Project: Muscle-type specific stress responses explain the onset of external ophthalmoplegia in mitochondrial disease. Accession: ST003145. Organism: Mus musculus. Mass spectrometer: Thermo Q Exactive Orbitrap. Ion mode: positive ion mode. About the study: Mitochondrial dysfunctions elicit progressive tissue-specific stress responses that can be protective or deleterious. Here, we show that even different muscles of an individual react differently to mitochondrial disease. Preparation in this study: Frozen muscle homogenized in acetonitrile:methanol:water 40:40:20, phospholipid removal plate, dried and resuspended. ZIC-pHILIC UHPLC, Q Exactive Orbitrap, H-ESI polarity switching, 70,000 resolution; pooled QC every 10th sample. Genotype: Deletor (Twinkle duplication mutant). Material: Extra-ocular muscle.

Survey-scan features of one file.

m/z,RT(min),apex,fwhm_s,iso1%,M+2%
193.143,9.62,4.3e5,14,-,-
106.086,9.62,4.2e5,54,-,-
75.100,9.62,3.2e5,147,-,-
59.073,9.64,2.0e6,6,-,-
60.081,9.64,1.4e6,10,-,-
162.332,9.64,8.3e5,12,-,-
151.096,9.64,4.1e5,16,-,-
91.668,9.64,2.5e5,9,-,-
55.054,9.66,8.0e5,6,-,-
220.082,9.66,5.1e5,17,-,-
103.039,9.68,4.0e5,14,-,-
141.999,9.70,1.6e6,9,-,-
160.147,9.70,6.7e5,10,-,-
160.111,9.70,4.0e5,8,-,-
221.194,9.70,2.6e5,20,-,-
55.054,9.72,5.3e5,5,-,-
213.063,9.72,4.3e5,5,-,-
101.060,9.72,3.7e5,17,-,-
130.086,9.72,3.5e5,48,-,-
84.064,9.72,3.5e5,7,-,-
197.090,9.72,3.2e5,5,-,-
259.092,9.72,3.0e5,7,-,-
117.102,9.72,1.9e5,7,-,-
122.081,9.74,8.5e5,12,-,-
123.040,9.74,5.0e5,44,-,-
160.149,9.74,3.8e5,7,-,-
234.134,9.74,2.4e5,19,-,-
220.191,9.76,2.0e6,19,-,-
408.143,9.76,3.9e5,10,-,-
291.191,9.78,7.1e5,9,-,-
282.119,9.78,1.6e5,7,-,-
117.074,9.78,1.3e5,7,-,-
156.077,9.78,1.3e5,9,-,-
137.046,9.80,7.6e5,5,-,-
144.102,9.80,5.9e5,12,-,-
234.077,9.80,3.4e5,28,-,-
284.197,9.80,2.6e5,26,-,-
244.191,9.80,1.1e5,8,-,-
220.118,9.80,1.0e5,5,-,-
596.217,9.82,6.1e5,9,27,-
